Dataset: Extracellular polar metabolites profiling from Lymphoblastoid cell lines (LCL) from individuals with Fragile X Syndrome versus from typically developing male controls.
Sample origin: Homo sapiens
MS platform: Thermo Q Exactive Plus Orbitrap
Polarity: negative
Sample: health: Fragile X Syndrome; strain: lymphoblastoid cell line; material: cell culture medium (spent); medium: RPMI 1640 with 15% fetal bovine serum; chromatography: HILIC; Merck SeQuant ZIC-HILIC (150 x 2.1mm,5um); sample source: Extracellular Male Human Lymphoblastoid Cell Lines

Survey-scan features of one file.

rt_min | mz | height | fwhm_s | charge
5.00 | 236.056 | 8.3e4 | 17 | -
5.00 | 144.019 | 8.3e4 | 44 | -
5.00 | 219.088 | 8.0e4 | 20 | -
5.00 | 197.083 | 7.3e4 | 27 | -
5.00 | 119.043 | 6.4e4 | 21 | -
5.00 | 131.060 | 5.9e4 | 6 | -
5.00 | 239.068 | 5.4e4 | 19 | -
5.00 | 153.066 | 5.1e4 | 24 | -
5.00 | 158.126 | 4.5e4 | 6 | -
5.02 | 195.905 | 2.1e5 | 20 | -
5.02 | 114.933 | 1.7e5 | 26 | -
5.02 | 249.049 | 1.2e5 | 13 | -
5.02 | 238.870 | 9.5e4 | 14 | -
5.02 | 119.035 | 8.5e4 | 20 | -
5.02 | 240.871 | 8.4e4 | 24 | -
5.02 | 192.911 | 7.3e4 | 17 | -
5.02 | 217.084 | 6.7e4 | 16 | -
5.02 | 162.892 | 5.4e4 | 23 | -
5.02 | 442.112 | 4.4e4 | 34 | -
5.02 | 236.870 | 4.4e4 | 13 | -
5.05 | 270.976 | 1.6e5 | 10 | -
5.05 | 118.926 | 1.1e5 | 23 | -
5.05 | 162.959 | 1.0e5 | 14 | -
5.05 | 288.986 | 1.0e5 | 11 | 1
5.05 | 136.998 | 1.0e5 | 17 | -
5.05 | 135.944 | 5.3e4 | 10 | -
5.05 | 269.979 | 4.8e4 | 9 | -
5.05 | 300.040 | 5.6e4 | 16 | -
5.07 | 126.030 | 1.0e5 | 19 | -
5.07 | 212.057 | 9.6e4 | 26 | -
5.07 | 256.029 | 7.2e4 | 10 | -
5.07 | 276.100 | 7.0e4 | 4 | -
5.07 | 122.024 | 6.5e4 | 7 | -
5.07 | 256.095 | 5.9e4 | 4 | -
5.07 | 279.112 | 4.5e4 | 6 | -
5.07 | 232.120 | 4.3e4 | 4 | -
5.09 | 79.029 | 1.2e5 | 21 | -
5.09 | 257.116 | 1.1e5 | 13 | -
5.09 | 269.116 | 9.3e4 | 5 | -
5.09 | 237.871 | 8.0e4 | 16 | -
5.09 | 285.111 | 7.9e4 | 4 | -
5.09 | 160.070 | 7.6e4 | 20 | -
5.09 | 233.068 | 7.0e4 | 4 | -
5.09 | 245.116 | 6.2e4 | 4 | -
5.09 | 280.132 | 5.8e4 | 4 | -
5.09 | 234.099 | 5.1e4 | 6 | -
5.09 | 309.122 | 4.7e4 | 3 | -
5.09 | 271.132 | 4.5e4 | 4 | -
5.09 | 265.085 | 4.5e4 | 4 | -
5.09 | 221.067 | 4.4e4 | 4 | -
5.09 | 256.121 | 4.3e4 | 4 | -
5.09 | 242.079 | 4.3e4 | 4 | -
5.12 | 90.932 | 1.9e5 | 112 | -
5.12 | 242.873 | 5.2e4 | 19 | -
5.12 | 339.095 | 4.3e4 | 6 | -
5.14 | 188.057 | 2.5e5 | 26 | -
5.14 | 97.057 | 2.3e5 | 7 | -
5.14 | 223.073 | 1.7e5 | 7 | -
5.14 | 230.104 | 1.4e5 | 31 | -
5.14 | 230.068 | 1.4e5 | 6 | -
5.14 | 242.105 | 1.3e5 | 31 | -
5.14 | 220.084 | 9.9e4 | 4 | -
5.14 | 259.095 | 9.7e4 | 4 | -
5.14 | 250.085 | 7.6e4 | 4 | -
5.14 | 281.115 | 7.4e4 | 4 | -
5.14 | 231.088 | 7.1e4 | 9 | -
5.14 | 224.999 | 7.0e4 | 6 | -
5.14 | 224.068 | 6.3e4 | 4 | -
5.14 | 272.127 | 5.4e4 | 4 | -
5.14 | 255.218 | 5.2e4 | 4 | -
5.17 | 189.057 | 3.0e5 | 11 | -
5.17 | 154.061 | 1.7e5 | 7 | -
5.17 | 228.932 | 8.0e4 | 13 | -
5.19 | 171.946 | 3.3e5 | 9 | -
5.19 | 95.979 | 2.1e5 | 21 | -
5.19 | 253.084 | 1.2e5 | 10 | -
5.21 | 226.083 | 2.0e5 | 9 | 1
5.21 | 224.094 | 1.7e5 | 4 | -
5.21 | 134.893 | 1.6e5 | 6 | -
5.21 | 229.084 | 1.4e5 | 4 | -
5.21 | 232.084 | 1.2e5 | 4 | -
5.21 | 248.582 | 9.1e4 | 4 | -
5.22 | 228.127 | 7.0e4 | 6 | -
5.24 | 97.057 | 2.5e5 | 7 | -
5.24 | 171.138 | 2.1e5 | 7 | -
5.26 | 269.116 | 1.7e5 | 4 | -
5.26 | 256.120 | 1.4e5 | 4 | -
5.26 | 227.068 | 1.0e5 | 4 | -
5.26 | 396.086 | 9.1e4 | 4 | -
5.28 | 224.094 | 2.1e5 | 4 | -
5.28 | 240.089 | 1.6e5 | 4 | -
5.28 | 244.083 | 1.3e5 | 4 | -
5.28 | 248.582 | 1.1e5 | 4 | -
5.31 | 272.020 | 1.6e5 | 12 | -
5.31 | 249.089 | 1.3e5 | 4 | -
5.31 | 231.088 | 1.1e5 | 4 | -
5.33 | 190.073 | 4.0e5 | 4 | -
5.33 | 237.089 | 2.7e5 | 4 | -
5.33 | 230.104 | 2.5e5 | 7 | -
5.33 | 251.105 | 1.8e5 | 6 | -
5.33 | 236.078 | 1.7e5 | 4 | -
5.33 | 232.084 | 1.3e5 | 4 | -
5.33 | 240.100 | 1.2e5 | 4 | -
5.33 | 267.100 | 1.2e5 | 4 | 1
5.33 | 339.928 | 1.2e5 | 4 | -
5.33 | 268.096 | 1.1e5 | 4 | -
5.33 | 309.122 | 1.1e5 | 4 | -
5.33 | 220.083 | 1.0e5 | 6 | -
5.33 | 226.092 | 1.0e5 | 4 | -
5.33 | 256.095 | 9.5e4 | 4 | -
5.36 | 222.063 | 1.5e5 | 4 | -
5.36 | 278.116 | 1.4e5 | 6 | -
5.36 | 238.109 | 1.2e5 | 4 | -
5.36 | 231.943 | 1.0e5 | 11 | -
5.38 | 243.968 | 1.7e5 | 20 | -
5.38 | 276.039 | 1.2e5 | 7 | -
5.38 | 223.009 | 8.6e4 | 4 | -
5.43 | 245.895 | 3.5e5 | 7 | -
5.43 | 86.023 | 3.1e5 | 13 | -
5.43 | 121.039 | 2.9e5 | 7 | -
5.43 | 198.904 | 2.1e5 | 7 | -
5.43 | 130.091 | 1.6e5 | 7 | -
5.43 | 204.017 | 1.5e5 | 9 | -
5.43 | 85.028 | 1.3e5 | 11 | -
5.43 | 343.095 | 8.5e4 | 6 | -
5.43 | 268.095 | 8.0e4 | 4 | -
5.43 | 278.034 | 6.4e4 | 4 | -
5.43 | 550.054 | 5.4e4 | 7 | -
5.43 | 245.079 | 5.1e4 | 4 | -
5.43 | 221.068 | 4.6e4 | 4 | -
5.43 | 510.146 | 4.6e4 | 6 | -
5.43 | 311.999 | 1.2e5 | 7 | -
5.45 | 244.897 | 4.1e5 | 10 | -
5.45 | 162.913 | 2.9e5 | 9 | -
5.45 | 134.893 | 2.8e5 | 19 | -
5.45 | 73.028 | 2.1e5 | 19 | -
5.45 | 396.087 | 2.1e5 | 11 | 1
5.45 | 115.039 | 1.7e5 | 9 | -
5.45 | 317.102 | 1.4e5 | 11 | 1
5.45 | 248.007 | 8.5e4 | 8 | -
5.45 | 339.927 | 8.4e4 | 6 | 1
5.45 | 154.086 | 8.2e4 | 9 | -
5.45 | 238.092 | 6.6e4 | 4 | -
5.45 | 265.121 | 5.8e4 | 7 | -
5.45 | 267.110 | 5.6e4 | 9 | -
5.45 | 283.095 | 5.4e4 | 7 | -
5.45 | 283.131 | 5.4e4 | 4 | -
5.45 | 284.127 | 4.5e4 | 4 | -
5.45 | 273.076 | 4.4e4 | 14 | -
5.45 | 233.068 | 4.4e4 | 4 | -
5.45 | 295.131 | 4.2e4 | 4 | -
5.47 | 85.998 | 2.9e5 | 6 | -
5.47 | 105.988 | 1.7e5 | 4 | -
5.47 | 180.988 | 1.3e5 | 18 | -
5.47 | 131.083 | 9.6e4 | 7 | -
5.47 | 231.006 | 8.4e4 | 4 | -
5.47 | 687.202 | 6.7e4 | 19 | 1
5.47 | 250.003 | 5.4e4 | 4 | -
5.47 | 252.074 | 4.4e4 | 4 | -
5.50 | 89.033 | 2.1e5 | 4 | -
5.50 | 275.996 | 9.4e4 | 4 | -
5.50 | 181.036 | 8.8e4 | 7 | -
5.50 | 273.111 | 7.2e4 | 4 | -
5.50 | 254.089 | 6.6e4 | 4 | -
5.50 | 293.101 | 5.9e4 | 6 | -
5.50 | 279.085 | 5.3e4 | 6 | -
5.50 | 220.083 | 5.0e4 | 4 | -
5.50 | 433.017 | 4.8e4 | 6 | -
5.50 | 234.063 | 4.5e4 | 4 | -
5.50 | 294.831 | 4.3e4 | 9 | -
5.50 | 289.102 | 6.2e4 | 19 | -
5.52 | 90.932 | 1.6e5 | 13 | -
5.52 | 312.938 | 6.2e4 | 7 | -
5.52 | 255.088 | 5.7e4 | 4 | -
5.52 | 228.205 | 4.8e4 | 4 | -
5.52 | 319.598 | 4.8e4 | 17 | -
5.53 | 364.038 | 6.2e4 | 7 | -
5.55 | 128.018 | 2.1e5 | 9 | -
5.55 | 129.091 | 1.9e5 | 130 | -
5.55 | 96.976 | 1.2e5 | 9 | -
5.55 | 185.111 | 9.0e4 | 6 | -
5.55 | 157.086 | 8.7e4 | 11 | -
5.57 | 228.089 | 3.0e5 | 5 | 1
5.57 | 97.039 | 2.7e5 | 11 | -
5.57 | 226.073 | 2.2e5 | 5 | -
5.57 | 224.094 | 1.8e5 | 6 | -
5.57 | 240.089 | 1.8e5 | 5 | -
5.57 | 342.598 | 1.8e5 | 17 | -
5.57 | 226.830 | 1.7e5 | 10 | -
5.57 | 195.905 | 1.5e5 | 13 | -
5.57 | 227.105 | 1.4e5 | 10 | -
5.57 | 269.116 | 1.2e5 | 10 | -
5.57 | 282.111 | 1.2e5 | 5 | -
5.57 | 271.095 | 1.1e5 | 4 | -
5.57 | 136.890 | 1.0e5 | 9 | -
5.57 | 219.088 | 1.0e5 | 7 | -
5.57 | 238.073 | 9.8e4 | 6 | -
5.57 | 220.083 | 9.7e4 | 4 | -
5.57 | 235.074 | 9.5e4 | 3 | -
5.57 | 294.111 | 8.1e4 | 6 | -
